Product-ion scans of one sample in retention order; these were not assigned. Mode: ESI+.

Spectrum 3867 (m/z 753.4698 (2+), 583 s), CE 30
117.0909 10
124.0804 7
131.0699 9
133.0857 100
177.1119 37
199.1249 8
207.6382 7
221.1383 17
229.6516 11
251.6644 13
273.6772 8
744.9575 32
745.4595 26
753.4706 59

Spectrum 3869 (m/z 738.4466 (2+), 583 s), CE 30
102.0672 10
103.0388 77
131.0701 16
133.0856 100
147.0653 13
175.0964 10
177.1120 41
221.1388 16
251.6648 13
720.9292 12
721.4285 10
729.9340 30
730.4355 16
738.4482 83

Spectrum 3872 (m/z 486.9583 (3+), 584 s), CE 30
102.0674 21
103.0388 52
124.0805 13
129.0544 6
131.0701 16
133.0857 100
146.0934 8
155.0988 14
175.0961 7
177.1119 47
199.1250 21
221.1381 33
243.1512 12
283.1749 7

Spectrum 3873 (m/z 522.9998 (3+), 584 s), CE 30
124.0805 12
133.0857 100
155.0990 11
177.1120 50
199.1250 20
207.6387 11
221.1383 32
229.6516 12
243.1517 18
251.6646 10
265.1647 8
273.6776 9
283.1750 7
285.5149 7

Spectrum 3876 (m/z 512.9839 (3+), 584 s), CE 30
117.0905 9
124.0806 10
131.0699 16
133.0857 100
147.0651 11
175.0964 12
177.1119 49
199.1248 14
221.1383 24
229.6514 10
243.1515 11
251.6646 9
265.1648 9
495.6307 11

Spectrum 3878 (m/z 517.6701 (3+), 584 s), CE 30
124.0802 7
133.0857 100
134.0892 7
155.0989 9
177.1118 42
199.1252 17
207.6384 7
221.1384 25
229.6514 9
243.1515 12
251.6643 7
744.9580 11
753.4703 16
753.9744 9

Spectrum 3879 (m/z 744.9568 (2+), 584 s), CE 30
117.0908 11
131.0701 9
133.0857 100
155.0986 6
175.0968 7
177.1119 40
199.1253 10
221.1382 24
229.6516 13
243.1517 9
251.6646 9
265.1644 6
273.6771 5
283.1754 6

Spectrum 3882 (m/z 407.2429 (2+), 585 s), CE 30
73.0288 100
74.0321 5
89.0596 30
97.4257 10
117.0543 4
133.0856 17
177.1118 5
205.1069 5
362.2228 14
362.7223 6

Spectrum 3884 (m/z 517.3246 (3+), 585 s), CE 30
124.0805 13
131.0700 7
133.0856 100
146.0932 8
155.0990 12
177.1118 54
199.1250 22
207.6381 7
221.1381 32
229.6511 10
243.1509 16
251.6640 8
265.1644 9
283.1751 7

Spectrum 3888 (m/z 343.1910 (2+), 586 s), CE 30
68.2811 30
88.0231 14
89.0597 49
97.4267 13
110.0361 100
133.0856 16
193.0494 23
195.1226 22
207.0930 13
229.1069 77
237.0762 22
281.1021 37
325.1283 43
369.1544 18

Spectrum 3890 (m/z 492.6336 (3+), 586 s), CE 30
102.0674 16
103.0388 70
124.0803 13
131.0701 14
133.0857 100
147.0650 9
155.0990 10
175.0967 7
177.1119 48
199.1250 16
221.1381 26
243.1513 9
251.6645 6
265.1640 8

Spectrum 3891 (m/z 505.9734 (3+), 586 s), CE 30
117.0906 5
124.0804 20
131.0702 8
133.0857 100
146.0937 11
155.0988 21
164.1042 6
168.1068 5
175.0965 4
177.1119 63
199.1250 24
221.1383 25
243.1509 6
283.1750 8

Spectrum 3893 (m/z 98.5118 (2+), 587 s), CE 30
53.0390 9
55.0547 14
57.9352 11
70.0656 12
71.0496 7
72.9374 12
79.0544 22
81.0699 100
90.9475 7
107.6444 6
107.9326 6
113.9630 9
131.9737 9
179.9494 7

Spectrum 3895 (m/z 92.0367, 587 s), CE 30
52.0187 52
59.9308 33
89.0018 100

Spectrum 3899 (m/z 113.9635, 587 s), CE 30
51.0629 83
75.0486 80
87.9470 85
96.8563 100

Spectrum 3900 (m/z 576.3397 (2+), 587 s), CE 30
87.0440 50
89.0596 100
103.0388 56
117.0545 13
131.0702 12
133.0857 70
177.1119 23
205.1075 9
221.1382 8
237.0753 7
265.6620 7
553.8304 11
567.8257 10
576.3420 41

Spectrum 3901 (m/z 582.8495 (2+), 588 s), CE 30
87.0440 21
89.0596 100
102.0672 8
117.0543 6
117.0907 7
131.0699 6
133.0857 73
177.1118 28
199.1249 10
205.1069 11
221.1382 17
229.6516 7
243.1513 7
251.6643 6

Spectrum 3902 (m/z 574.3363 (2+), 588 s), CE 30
80.0546 18
87.0440 22
89.0596 100
102.0672 13
117.0909 5
124.0804 8
131.0700 6
133.0856 71
155.0987 10
177.1118 39
199.1250 18
221.1382 21
243.1506 8
283.1759 5

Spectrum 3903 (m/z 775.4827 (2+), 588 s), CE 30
117.0908 7
124.0804 7
131.0700 9
133.0857 100
177.1119 39
199.1249 6
221.1383 17
229.6515 11
243.1513 8
251.6648 9
273.6772 8
766.9708 32
767.4719 27
775.4837 62

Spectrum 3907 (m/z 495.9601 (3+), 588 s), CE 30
103.0388 39
109.0570 9
124.0805 16
129.0544 12
131.0700 16
133.0857 100
146.0936 12
155.0989 12
175.0967 10
177.1119 54
199.1249 22
221.1383 24
243.1515 7
283.1750 8

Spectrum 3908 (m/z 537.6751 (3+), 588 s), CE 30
124.0805 10
131.0703 8
133.0857 100
155.0988 11
177.1119 47
199.1251 19
221.1383 31
229.6514 12
243.1513 16
251.6647 11
265.1645 9
273.6777 8
526.3256 10
532.0002 7

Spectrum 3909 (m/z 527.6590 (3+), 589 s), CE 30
124.0803 11
129.0546 9
131.0698 13
133.0856 100
134.0887 8
147.0652 11
175.0959 10
177.1118 41
199.1248 16
221.1387 29
229.6518 10
243.1509 11
510.3079 10
515.9832 9

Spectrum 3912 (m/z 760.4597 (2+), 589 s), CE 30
117.0907 11
131.0698 13
133.0856 100
147.0649 10
177.1119 38
221.1378 14
229.6509 11
235.1181 7
236.6409 6
251.6641 11
273.6766 8
751.9467 37
752.4498 25
760.4614 96

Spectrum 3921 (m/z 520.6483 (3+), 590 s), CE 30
117.0906 6
124.0804 14
131.0702 5
133.0856 100
146.0934 10
155.0987 17
164.1043 6
168.1069 6
177.1118 54
199.1250 23
221.1380 26
239.1479 5
243.1507 7
283.1750 9

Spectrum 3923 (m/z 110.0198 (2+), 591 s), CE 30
70.3588 100
79.4769 47
97.4264 57

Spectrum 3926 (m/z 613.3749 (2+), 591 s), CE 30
87.0439 23
89.0596 100
102.0673 8
117.0907 7
133.0856 59
177.1118 23
205.1068 11
221.1382 12
229.6509 8
243.6486 6
251.6639 9
590.8661 10
604.8633 16
613.3793 28

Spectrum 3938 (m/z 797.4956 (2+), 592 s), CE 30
117.0909 9
124.0804 7
131.0700 8
133.0857 100
175.0963 7
177.1119 37
199.1251 7
221.1383 16
229.6517 11
251.6642 10
273.6776 8
788.9839 34
789.4846 26
797.4975 69

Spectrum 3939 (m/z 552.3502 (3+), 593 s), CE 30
124.0805 11
133.0857 100
155.0989 11
177.1119 52
199.1250 21
207.6381 8
221.1382 33
229.6516 15
243.1513 17
251.6647 13
265.1641 9
541.0000 9
546.6738 9
547.0098 8

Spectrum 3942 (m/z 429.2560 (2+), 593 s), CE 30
68.1702 9
68.1743 5
73.0287 100
80.0548 4
87.0440 8
89.0596 38
97.4268 5
117.0543 6
133.0856 24
177.1120 8
205.1070 5
384.2349 13
392.7473 6
429.2556 5

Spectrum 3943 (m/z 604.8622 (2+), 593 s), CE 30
87.0440 21
89.0596 100
102.0674 8
117.0543 6
117.0908 7
131.0701 5
133.0857 76
177.1119 31
199.1252 8
205.1069 14
221.1383 19
229.6515 7
243.1514 8
243.6502 6

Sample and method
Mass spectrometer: Thermo Scientific Q Exactive Plus
